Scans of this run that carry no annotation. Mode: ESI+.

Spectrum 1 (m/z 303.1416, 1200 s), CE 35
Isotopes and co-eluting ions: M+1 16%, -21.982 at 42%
177.0935 (6), 185.1780 (27), 203.0640 (10), 231.0742 (7), 243.0878 (10), 257.2310 (12), 259.0497 (14), 271.1995 (24), 275.1161 (27), 276.2734 (6), 285.0228 (100), 286.0396 (12), 286.9541 (9), 294.0077 (21)

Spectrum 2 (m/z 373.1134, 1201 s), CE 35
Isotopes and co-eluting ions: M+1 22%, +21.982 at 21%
217.0663 (20), 235.1488 (50), 253.0820 (36), 259.1106 (15), 277.0858 (17), 301.1195 (5), 307.1146 (11), 319.0569 (47), 337.0872 (56), 355.1071 (100)

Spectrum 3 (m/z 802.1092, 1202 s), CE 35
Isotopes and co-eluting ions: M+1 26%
259.0154 (11), 277.0759 (100), 303.0414 (65), 320.9246 (24), 446.9960 (8), 464.9636 (42), 483.0439 (15), 766.1904 (4), 766.8068 (52), 784.2034 (10), 784.9327 (21)

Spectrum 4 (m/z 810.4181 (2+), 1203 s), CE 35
666.0854 (14), 680.0651 (55), 680.9807 (7), 722.6276 (15), 727.5970 (5), 736.5723 (100), 737.4106 (11), 788.0981 (22), 793.1653 (8), 1065.5000 (10), 1164.5439 (18), 1165.5498 (9), 1221.5366 (7), 1222.5704 (5)

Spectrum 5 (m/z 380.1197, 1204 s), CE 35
187.0116 (9), 311.9536 (100), 345.0343 (8), 362.8713 (19)

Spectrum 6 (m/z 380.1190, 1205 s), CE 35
187.0416 (8), 311.9200 (100), 345.0966 (9), 362.6956 (21)

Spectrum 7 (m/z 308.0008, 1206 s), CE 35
175.0493 (11), 201.9706 (29), 208.1206 (8), 209.0958 (9), 244.0388 (93), 245.0816 (13), 265.9261 (53), 280.0166 (100)

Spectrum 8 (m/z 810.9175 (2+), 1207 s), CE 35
666.1052 (15), 679.8585 (32), 680.5392 (23), 722.5983 (14), 727.7309 (5), 736.5676 (100), 737.4497 (6), 787.9091 (11), 788.5359 (10), 793.2004 (8), 1065.4652 (7), 1164.5278 (17), 1165.5698 (9), 1221.5371 (8)

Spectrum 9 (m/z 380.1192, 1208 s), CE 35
187.0339 (8), 311.9402 (100), 344.9923 (8), 362.2831 (5), 362.9358 (15)

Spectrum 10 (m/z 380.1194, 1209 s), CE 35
187.0437 (7), 311.9301 (100), 345.0584 (7), 362.2675 (4), 362.9515 (15)

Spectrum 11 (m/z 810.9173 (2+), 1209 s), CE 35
666.0929 (15), 680.0725 (52), 722.6010 (14), 727.7542 (5), 736.5790 (100), 737.4507 (6), 788.1068 (17), 793.1638 (8), 994.4666 (4), 1065.4851 (7), 1164.5040 (17), 1165.5339 (9), 1221.5447 (8), 1222.5725 (4)

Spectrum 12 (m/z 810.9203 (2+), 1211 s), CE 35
665.8404 (13), 666.5827 (9), 680.0599 (81), 722.3940 (12), 723.0323 (15), 727.6336 (9), 736.3825 (100), 736.9856 (69), 788.1143 (29), 793.1584 (14), 1065.4221 (12), 1164.5315 (28), 1165.5343 (13), 1221.5424 (12)

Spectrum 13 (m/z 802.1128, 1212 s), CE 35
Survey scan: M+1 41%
259.0124 (12), 277.0632 (100), 303.0715 (67), 321.0684 (21), 446.9497 (10), 465.0375 (43), 483.1281 (14), 766.7777 (59), 784.1951 (15), 784.9669 (21)

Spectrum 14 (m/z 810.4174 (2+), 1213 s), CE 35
666.0574 (16), 679.8132 (29), 680.4440 (26), 722.6035 (13), 727.7353 (6), 736.5665 (100), 737.4604 (7), 788.0568 (18), 793.2197 (7), 1065.4800 (8), 1164.5073 (17), 1165.5587 (9), 1221.5381 (7)

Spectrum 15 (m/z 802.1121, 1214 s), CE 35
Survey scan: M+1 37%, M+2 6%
259.0616 (11), 277.1312 (100), 303.0390 (63), 320.9280 (22), 447.0500 (7), 464.9996 (42), 483.0680 (14), 766.8154 (53), 784.1068 (15), 784.9234 (19)

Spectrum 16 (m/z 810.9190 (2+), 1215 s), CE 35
666.0645 (22), 680.0384 (83), 680.9191 (7), 722.4117 (14), 723.0220 (11), 736.3723 (100), 736.9882 (68), 788.1027 (30), 793.1458 (11), 1065.4581 (13), 1164.4684 (27), 1165.5394 (16), 1221.5459 (11), 1222.5903 (8)

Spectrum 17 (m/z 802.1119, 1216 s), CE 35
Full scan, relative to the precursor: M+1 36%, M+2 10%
259.1436 (11), 277.0546 (100), 303.0454 (67), 321.1125 (18), 447.0289 (7), 464.9730 (39), 483.0452 (14), 766.7810 (56), 784.1602 (12), 785.0380 (20)

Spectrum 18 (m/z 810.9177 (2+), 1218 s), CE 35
666.1042 (13), 680.0672 (55), 680.9723 (5), 722.4378 (9), 723.1033 (6), 736.5612 (100), 737.4328 (13), 788.1017 (18), 793.2227 (8), 1065.5471 (7), 1164.5624 (15), 1165.5305 (9), 1221.6458 (8), 1222.6179 (6)

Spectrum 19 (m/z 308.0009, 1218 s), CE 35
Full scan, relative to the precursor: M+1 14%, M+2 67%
174.9561 (9), 202.0054 (28), 208.0780 (7), 209.0585 (9), 215.1678 (7), 243.1772 (30), 244.0348 (93), 245.0388 (13), 266.0547 (50), 279.9866 (100)

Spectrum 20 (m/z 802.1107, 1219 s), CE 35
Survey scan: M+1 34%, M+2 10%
259.0449 (12), 277.0995 (100), 303.0457 (64), 320.9185 (24), 446.9846 (7), 464.9564 (42), 482.1711 (4), 483.1078 (13), 766.7807 (57), 784.1987 (15), 784.9608 (18)

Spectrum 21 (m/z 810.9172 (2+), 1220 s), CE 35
666.0765 (20), 680.0645 (85), 722.3651 (11), 723.0589 (11), 736.3616 (100), 737.0175 (74), 788.0819 (26), 793.5975 (12), 994.4209 (7), 1065.4869 (12), 1164.5288 (23), 1165.5510 (14), 1221.5403 (12), 1222.5583 (6)

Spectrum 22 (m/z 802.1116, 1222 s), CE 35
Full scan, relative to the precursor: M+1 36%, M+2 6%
259.0698 (11), 277.0667 (100), 303.0451 (68), 320.8992 (22), 446.9921 (9), 465.0474 (41), 482.9108 (16), 766.7448 (59), 784.1469 (11), 785.0423 (22)

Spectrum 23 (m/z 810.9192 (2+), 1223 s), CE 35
665.8475 (10), 666.5921 (6), 680.0438 (53), 722.5771 (15), 736.5783 (100), 737.4698 (8), 788.1154 (17), 793.2100 (7), 1065.4844 (8), 1066.5044 (4), 1164.4939 (18), 1165.4971 (9), 1221.5797 (6), 1222.5603 (5)

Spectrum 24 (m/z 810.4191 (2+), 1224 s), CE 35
665.8284 (10), 666.5316 (7), 679.7874 (25), 680.4674 (28), 722.6019 (15), 736.5844 (100), 737.4269 (11), 788.0994 (18), 793.1942 (8), 994.4279 (5), 1065.5184 (7), 1164.5427 (19), 1165.5610 (9), 1221.5786 (8)

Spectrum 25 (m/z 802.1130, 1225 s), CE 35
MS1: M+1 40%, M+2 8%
259.0398 (10), 277.1615 (100), 303.0588 (60), 320.9095 (20), 447.0555 (6), 465.0807 (35), 483.0160 (13), 766.1825 (4), 766.8862 (54), 784.0289 (11), 784.8918 (22)

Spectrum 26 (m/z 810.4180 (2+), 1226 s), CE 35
666.0815 (13), 679.8339 (31), 680.4449 (26), 722.4028 (8), 723.0251 (7), 736.5820 (100), 737.4794 (8), 787.8698 (11), 788.6124 (8), 793.2188 (7), 1065.4866 (7), 1164.5166 (16), 1165.5497 (9), 1221.5897 (7)

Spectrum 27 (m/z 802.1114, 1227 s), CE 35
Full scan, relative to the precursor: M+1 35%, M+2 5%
259.0392 (10), 277.0869 (100), 303.0793 (61), 321.1089 (18), 447.0281 (7), 465.0328 (38), 482.2728 (4), 483.1312 (15), 766.8124 (58), 783.9919 (11), 784.8915 (24)

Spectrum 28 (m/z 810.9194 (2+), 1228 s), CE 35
666.0922 (23), 679.8745 (56), 680.4988 (43), 722.6702 (21), 727.7088 (8), 736.3742 (100), 737.0163 (81), 788.0797 (30), 793.5830 (14), 1065.4733 (12), 1066.4998 (7), 1164.4834 (31), 1165.4962 (16), 1221.5381 (12)

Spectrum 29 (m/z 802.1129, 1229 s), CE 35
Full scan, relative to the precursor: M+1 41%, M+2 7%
259.1537 (10), 277.0877 (100), 303.0647 (63), 321.0428 (20), 447.0798 (9), 464.9478 (44), 483.0277 (15), 766.7568 (57), 783.9512 (11), 784.9512 (25)

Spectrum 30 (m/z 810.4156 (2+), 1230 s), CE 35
666.1052 (14), 679.8617 (34), 680.4922 (23), 722.3742 (9), 723.0453 (7), 736.5827 (100), 737.4483 (6), 788.1060 (19), 793.1854 (9), 1065.4767 (8), 1164.5212 (18), 1165.5352 (9), 1221.5331 (7), 1222.5891 (5)

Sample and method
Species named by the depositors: Eucalyptus camaldulensis
Mass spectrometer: LTQ-FT (Thermo Fisher Scientific)
This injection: tissue: leaf; isolate: KDRI2022_SE32_EC0001; organism: Eucalyptus camaldulensis
Project: Eucalyptus camaldulensis leaf metabolite analysis
Accession: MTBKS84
